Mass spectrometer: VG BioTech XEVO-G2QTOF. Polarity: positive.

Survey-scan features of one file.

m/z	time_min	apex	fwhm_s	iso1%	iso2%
1013.683	11.96	1.6e2	7	-	-
881.561	11.96	2.2e2	5	-	-
527.329	11.96	1.6e2	6	-	-
182.192	11.96	1.6e2	10	-	-
369.195	11.96	1.4e2	7	-	-
793.546	11.97	3.9e2	8	80	-
749.503	11.97	3.7e2	6	-	-
837.592	11.97	2.9e2	4	-	-
661.467	11.97	2.7e2	4	39	-
122.924	11.97	2.4e2	16	-	-
728.590	11.97	2.1e2	4	-	-
234.969	11.97	1.3e2	7	-	-
504.306	11.98	3.6e2	6	65	-
381.164	11.98	2.2e2	7	-	-
170.097	11.98	1.9e2	5	-	-
684.556	11.98	1.4e2	7	-	-
772.617	11.98	1.3e2	5	-	-
367.193	12.01	2.8e2	5	-	-
171.146	12.01	2.3e2	4	-	-
661.436	12.01	1.2e2	5	-	-
235.180	12.02	2.1e2	5	-	-
275.127	12.02	1.7e2	5	-	-
793.525	12.02	3.2e2	3	-	-
354.404	12.02	2.0e2	4	-	-
353.208	12.02	1.9e2	8	-	-
684.577	12.02	1.3e2	4	-	-
130.160	12.03	3.3e2	7	-	-
573.412	12.03	2.4e2	8	-	-
750.518	12.03	1.9e2	10	-	-
236.968	12.03	1.9e2	5	-	-
112.086	12.04	2.2e2	2	-	-
485.362	12.05	3.2e2	5	-	-
347.177	12.05	2.2e2	7	-	-
112.018	12.05	1.6e2	5	-	-
530.392	12.05	1.3e2	4	-	-
837.566	12.06	3.3e2	6	-	-
254.150	12.06	2.3e2	2	-	-
202.180	12.06	2.0e2	11	-	-
525.216	12.06	1.7e2	3	-	-
367.182	12.06	2.6e2	7	-	-
617.449	12.06	1.8e2	4	-	-
129.109	12.06	1.4e2	9	-	-
200.164	12.06	1.3e2	11	-	-
363.151	12.07	2.0e2	6	-	-
171.143	12.07	1.8e2	3	-	-
158.119	12.07	1.7e2	2	-	-
367.190	12.09	2.6e2	9	-	-
143.122	12.09	1.6e2	6	-	-
441.333	12.10	2.4e2	5	-	-
399.193	12.10	1.8e2	5	-	-
467.326	12.10	1.5e2	3	-	-
70.065	12.11	1.3e2	12	-	-
467.350	12.11	1.2e2	6	-	-
234.960	12.11	2.1e2	11	-	-
184.989	12.11	1.9e2	7	-	-
485.349	12.11	1.6e2	5	-	-
231.099	12.14	2.4e2	15	-	-
170.096	12.14	2.3e2	8	-	-
354.403	12.14	1.4e2	5	-	-
254.155	12.16	2.9e2	13	-	-
525.224	12.16	2.6e2	7	-	-
184.134	12.16	2.4e2	6	-	-
187.129	12.16	2.2e2	4	-	-
200.123	12.17	2.0e2	8	-	-
184.983	12.17	1.8e2	4	-	-
129.065	12.17	1.5e2	3	-	-
229.082	12.18	1.4e2	3	-	-
233.072	12.18	1.2e2	2	-	-
206.883	12.18	1.2e2	8	-	-
142.099	12.19	1.8e2	6	-	-
251.185	12.19	1.6e2	7	-	-
565.145	12.19	1.5e2	6	-	-
365.172	12.20	3.1e2	15	-	-
146.977	12.20	3.1e2	5	-	-
381.165	12.20	1.8e2	4	-	-
309.227	12.20	1.2e2	2	-	-
363.154	12.21	2.0e2	2	-	-
354.421	12.21	1.3e2	2	-	-
179.061	12.21	1.3e2	4	-	-
427.162	12.21	1.2e2	2	-	-
465.329	12.22	3.4e2	3	-	-
383.178	12.22	1.6e2	3	-	-
153.133	12.23	3.7e2	3	-	-
525.214	12.23	2.2e2	3	-	-
336.202	12.23	1.9e2	7	-	-
565.155	12.23	1.3e2	6	-	-
235.177	12.24	1.9e2	5	-	-
207.155	12.24	1.2e2	6	-	-
353.205	12.24	3.2e2	4	-	-
202.177	12.24	2.2e2	5	-	-
233.075	12.24	2.0e2	5	-	-
158.118	12.24	1.4e2	5	-	-
235.135	12.24	1.2e2	5	-	-
225.168	12.25	1.4e2	6	-	-
354.404	12.26	1.8e2	9	-	-
102.075	12.26	1.6e2	11	-	-
102.091	12.26	1.5e2	6	-	-
122.921	12.26	1.5e2	5	-	-
158.153	12.29	1.2e2	4	-	-
525.232	12.30	2.9e2	5	43	-
351.194	12.30	2.7e2	5	-	-
187.124	12.31	2.4e2	8	-	-
231.097	12.31	2.1e2	5	-	-
245.106	12.32	3.3e2	4	-	-
235.182	12.33	2.2e2	4	-	-
354.410	12.33	2.1e2	11	-	-
275.124	12.33	1.3e2	3	-	-
170.101	12.34	2.0e2	2	-	-
130.154	12.34	2.3e2	5	-	-
381.173	12.34	1.6e2	8	-	-
254.147	12.35	1.4e2	7	-	-
136.022	12.36	1.4e2	4	-	-
289.143	12.37	3.9e2	10	-	-
352.200	12.37	1.3e2	5	-	-
235.130	12.37	1.1e2	7	-	-
200.129	12.38	2.8e2	6	-	-
525.222	12.38	2.2e2	5	-	-
365.167	12.38	2.8e2	2	-	-
158.117	12.38	1.6e2	5	-	-
337.213	12.38	1.5e2	6	-	-
705.129	12.39	1.2e2	6	-	-
231.095	12.40	1.4e2	5	-	-
189.960	12.40	1.3e2	5	-	-
525.229	12.43	3.0e2	4	-	-
100.073	12.43	1.5e2	6	-	-
200.168	12.43	1.2e2	7	-	-
254.153	12.44	3.3e2	4	-	-
170.096	12.44	1.8e2	6	-	-
537.158	12.44	1.5e2	5	-	-
425.156	12.44	1.2e2	6	-	-
367.183	12.44	3.3e2	3	-	-
365.161	12.44	2.3e2	4	-	-
233.076	12.44	2.0e2	5	-	-
236.141	12.44	1.9e2	7	-	-
538.155	12.44	1.7e2	5	-	-
379.148	12.44	1.1e2	7	-	-
111.022	12.45	1.5e2	8	-	-
441.262	12.45	1.5e2	7	-	-
338.343	12.45	1.2e2	5	-	-
536.158	12.46	3.6e2	6	-	-
537.172	12.46	1.7e2	6	-	-
277.106	12.46	1.4e2	5	-	-
202.178	12.47	2.7e2	10	-	-
200.127	12.47	2.4e2	2	-	-
142.099	12.47	1.4e2	4	-	-
350.179	12.47	1.2e2	3	-	-
383.177	12.47	1.2e2	2	-	-
234.967	12.48	2.7e2	5	-	-
146.983	12.49	3.6e2	7	-	-
184.989	12.49	1.7e2	6	-	-
347.187	12.49	1.4e2	7	-	-
171.152	12.50	3.1e2	3	-	-
136.020	12.50	2.0e2	11	-	-
560.091	12.50	1.8e2	3	-	-
158.117	12.50	1.4e2	3	-	-
129.110	12.50	1.2e2	6	-	-
289.134	12.51	2.3e2	5	-	-
207.156	12.51	1.4e2	8	-	-
70.065	12.52	2.0e2	3	-	-
381.163	12.52	1.4e2	15	-	-
273.171	12.52	1.2e2	4	-	-
122.924	12.53	1.5e2	4	-	-
559.109	12.53	1.4e2	5	-	-
184.137	12.56	1.7e2	5	-	-
129.068	12.56	1.4e2	7	-	-
385.201	12.56	1.4e2	5	-	-
110.019	12.56	1.3e2	7	-	-
130.157	12.57	3.8e2	11	-	-
233.080	12.57	1.9e2	6	-	-
200.164	12.57	1.8e2	9	-	-
204.870	12.57	1.7e2	5	-	-
140.105	12.57	1.4e2	3	-	-
275.121	12.57	1.3e2	9	-	-
130.160	12.58	3.1e2	13	-	-
235.182	12.58	2.4e2	5	-	-
236.138	12.58	1.8e2	7	-	-
103.958	12.58	1.2e2	6	-	-
231.100	12.59	2.9e2	8	-	-
182.190	12.59	2.6e2	4	-	-
158.117	12.59	1.5e2	4	-	-
189.963	12.59	1.2e2	14	-	-
365.182	12.59	1.2e2	7	-	-
428.993	12.59	1.1e2	7	-	-
240.159	12.61	3.3e2	4	-	-
112.086	12.61	3.2e2	7	-	-
236.967	12.61	2.3e2	5	-	-
187.129	12.62	1.3e2	9	-	-
236.959	12.62	2.2e2	3	-	-
191.958	12.62	1.7e2	3	-	-
399.197	12.62	1.7e2	3	-	-
381.174	12.62	1.2e2	4	-	-
429.237	12.63	1.7e2	9	-	-
289.134	12.63	1.3e2	4	-	-
236.143	12.65	2.5e2	2	-	-
367.184	12.65	2.3e2	2	-	-
184.130	12.65	1.9e2	6	-	-
233.080	12.65	1.9e2	2	-	-
171.149	12.66	3.8e2	19	-	-
289.147	12.66	3.4e2	3	-	-
170.099	12.66	1.3e2	4	-	-
102.089	12.66	1.2e2	6	-	-
349.175	12.70	3.4e2	5	-	-
565.140	12.70	1.8e2	7	47	-
429.244	12.71	1.8e2	6	-	-
236.138	12.71	1.6e2	3	-	-
122.095	12.71	1.6e2	3	-	-
273.109	12.71	1.2e2	6	-	-
224.171	12.73	3.0e2	6	-	-
202.176	12.73	1.5e2	3	-	-
399.192	12.73	1.4e2	4	-	-
112.089	12.75	1.7e2	6	-	-
251.183	12.75	1.3e2	4	-	-
116.104	12.75	1.3e2	3	-	-
114.093	12.75	1.2e2	6	-	-
565.151	12.75	1.1e2	3	-	-
236.957	12.76	1.5e2	6	-	-
100.072	12.76	1.2e2	6	-	-
200.128	12.77	2.7e2	4	-	-
313.908	12.78	3.9e2	5	-	-
313.894	12.78	1.3e2	6	-	-
284.910	12.80	4.0e2	7	-	-
110.521	12.80	3.9e2	6	-	-
92.503	12.80	3.0e2	5	-	-
153.959	12.80	2.4e2	6	-	-
157.999	12.80	2.4e2	5	-	-
160.983	12.84	2.9e2	6	-	-
132.532	12.84	2.2e2	7	-	-
180.967	12.84	1.2e2	8	-	-
113.102	12.85	1.2e2	6	-	-
140.950	12.86	2.7e2	3	-	-
127.969	12.86	1.9e2	6	-	-
125.963	12.86	1.8e2	6	-	-
196.993	12.86	1.4e2	8	-	-
141.964	12.86	2.0e2	3	-	-
155.967	12.86	1.6e2	5	-	-
108.961	12.86	1.6e2	3	-	-
169.000	12.86	1.5e2	4	-	-
158.989	12.87	2.4e2	6	-	-
157.999	12.88	2.4e2	2	-	-
241.884	12.88	2.0e2	5	-	-
169.964	12.89	1.3e2	3	-	-
176.952	12.89	3.1e2	2	-	-
258.913	12.89	2.3e2	2	-	-
313.904	12.89	1.8e2	3	-	-
158.984	12.89	1.8e2	2	-	-
153.961	12.90	1.3e2	2	-	-
188.958	12.91	1.9e2	9	-	-
249.911	12.91	2.5e2	1	-	-
353.830	12.91	2.4e2	2	-	-
286.904	12.91	2.3e2	1	-	-
258.882	12.91	1.4e2	3	-	-
199.984	12.91	1.4e2	4	-	-
151.979	12.91	1.4e2	2	-	-
98.984	12.91	1.3e2	2	-	-
141.981	12.91	1.3e2	2	-	-
214.898	12.91	1.1e2	7	-	-
356.835	12.91	1.9e2	1	-	-
160.982	12.92	3.1e2	2	-	-
249.914	12.92	2.8e2	2	-	-
283.915	12.92	2.7e2	1	-	-
286.912	12.92	1.9e2	3	-	-
171.991	12.92	1.5e2	2	-	-
201.977	12.92	1.3e2	2	-	-
161.980	12.92	1.2e2	3	-	-
202.948	12.92	3.6e2	1	-	-
224.992	12.92	1.6e2	2	-	-
255.913	12.92	1.2e2	4	-	-
242.887	12.93	3.0e2	7	-	-
149.985	12.93	2.3e2	5	-	-
258.890	12.93	2.2e2	3	-	-
243.887	12.93	1.9e2	2	-	-
171.150	12.93	1.3e2	3	-	-
190.956	12.93	1.1e2	4	-	-
144.982	12.93	2.9e2	6	-	-
186.953	12.93	2.7e2	1	-	-
313.817	12.93	2.3e2	2	-	-
146.981	12.93	2.1e2	4	-	-
283.907	12.93	2.1e2	2	-	-
131.534	12.93	1.7e2	4	-	-
213.888	12.93	1.4e2	8	-	-
124.955	12.93	1.4e2	3	-	-
186.960	12.94	3.4e2	2	-	-
181.980	12.94	2.3e2	4	-	-
130.009	12.94	1.8e2	2	-	-
91.503	12.94	1.7e2	9	-	-
178.989	12.94	2.1e2	6	-	-
137.962	12.94	1.8e2	2	-	-
158.987	12.94	1.4e2	9	-	-
158.001	12.95	2.0e2	9	-	-
183.985	12.95	1.2e2	2	-	-
144.985	12.96	3.2e2	4	-	-
115.964	12.99	1.6e2	11	-	-
153.960	12.99	1.2e2	5	-	-
109.021	13.00	2.7e2	6	-	-
303.889	13.00	1.2e2	6	-	-
219.927	13.01	1.9e2	16	-	-
90.007	13.01	1.8e2	6	-	-
153.010	13.01	1.5e2	8	-	-
98.512	13.03	3.9e2	15	-	-
111.984	13.03	2.4e2	9	-	-
127.967	13.03	1.4e2	6	-	-
96.964	13.03	1.2e2	8	-	-
147.972	13.04	2.6e2	6	-	-
193.933	13.04	1.3e2	5	-	-
178.992	13.04	1.3e2	18	-	-
274.863	13.04	1.2e2	4	-	-
183.989	13.05	3.8e2	6	-	-
242.433	13.05	1.4e2	7	-	-
131.970	13.05	1.3e2	3	-	-
170.969	13.06	1.6e2	8	-	-
234.946	13.06	1.6e2	5	-	-
180.989	13.07	3.2e2	6	-	-
186.977	13.07	2.7e2	2	-	-
128.974	13.07	1.4e2	6	-	-
165.985	13.08	2.0e2	5	-	-
183.984	13.08	2.0e2	6	-	-
97.969	13.08	1.9e2	5	-	-
258.891	13.09	2.1e2	7	-	-
169.999	13.09	1.2e2	7	-	-
137.961	13.13	1.5e2	4	-	-
154.965	13.14	3.9e2	15	-	-
242.428	13.14	2.1e2	5	-	-
172.953	13.15	2.1e2	10	-	-
140.995	13.15	1.4e2	7	-	-
142.966	13.15	1.4e2	8	-	-
142.960	13.16	3.7e2	14	-	-
110.518	13.16	3.5e2	7	-	-
156.970	13.16	2.0e2	3	-	-
167.983	13.16	1.3e2	3	-	-
158.000	13.16	1.3e2	4	-	-
156.991	13.16	1.2e2	7	-	-
125.963	13.17	1.8e2	13	-	-
242.881	13.17	1.6e2	4	-	-
129.955	13.18	1.2e2	7	-	-
172.957	13.18	1.2e2	15	-	-
96.961	13.19	2.9e2	13	-	-
158.004	13.19	1.9e2	11	-	-
145.956	13.19	1.6e2	7	-	-
156.960	13.20	1.7e2	8	-	-
258.886	13.21	2.4e2	3	-	-
275.890	13.21	1.5e2	3	-	-
131.966	13.21	1.4e2	12	-	-
304.890	13.21	1.3e2	12	-	-
111.985	13.22	1.8e2	8	-	-
128.969	13.22	1.6e2	7	-	-
185.984	13.22	1.2e2	6	-	-
159.969	13.23	3.2e2	6	-	-
110.522	13.23	1.4e2	5	-	-
140.963	13.23	1.4e2	8	-	-
223.985	13.23	1.1e2	6	-	-
200.969	13.26	1.4e2	4	-	-
90.009	13.26	1.4e2	4	-	-
241.879	13.26	2.3e2	6	-	-
131.927	13.26	1.3e2	4	-	-
114.970	13.27	2.0e2	20	-	-
157.956	13.27	1.2e2	4	-	-
144.981	13.27	1.1e2	2	-	-
193.928	13.28	1.9e2	2	-	-
137.985	13.28	1.4e2	9	-	-
169.967	13.29	3.2e2	6	-	-
195.990	13.30	1.4e2	3	-	-
131.972	13.31	2.0e2	3	-	-
276.895	13.31	1.2e2	8	-	-
202.948	13.31	3.6e2	6	25	-
183.987	13.31	2.1e2	4	-	-
96.963	13.31	1.9e2	8	-	-
114.967	13.31	1.8e2	5	-	-
126.970	13.31	1.5e2	7	-	-
178.993	13.32	1.3e2	4	-	-
275.891	13.33	2.0e2	8	-	-
89.940	13.33	1.4e2	3	-	-
258.886	13.34	2.6e2	7	-	-
114.971	13.34	1.8e2	7	-	-
140.995	13.34	1.6e2	8	-	-
139.959	13.35	3.8e2	7	-	-
137.964	13.35	1.3e2	6	-	-
111.021	13.37	2.6e2	7	-	-
158.004	13.37	1.2e2	4	-	-
111.018	13.40	1.8e2	4	-	-
99.968	13.40	1.7e2	4	-	-
145.927	13.40	1.6e2	3	-	-
195.994	13.40	1.4e2	5	-	-
96.960	13.40	3.7e2	6	-	-
156.965	13.40	2.5e2	16	-	-
241.887	13.40	2.0e2	7	-	-
183.989	13.40	1.8e2	4	-	-
169.978	13.41	3.0e2	8	-	-
234.945	13.41	1.2e2	10	-	-
184.964	13.42	1.7e2	6	-	-
276.893	13.42	1.3e2	5	-	-
241.883	13.43	2.0e2	4	-	-
202.952	13.43	3.0e2	8	-	-
199.988	13.43	1.6e2	7	-	-
180.988	13.43	1.6e2	4	-	-
275.885	13.45	1.2e2	4	-	-
131.968	13.46	1.7e2	4	-	-
183.987	13.46	1.4e2	6	-	-
303.885	13.46	1.3e2	15	-	-
187.958	13.47	2.0e2	5	-	-
112.953	13.47	1.2e2	5	-	-
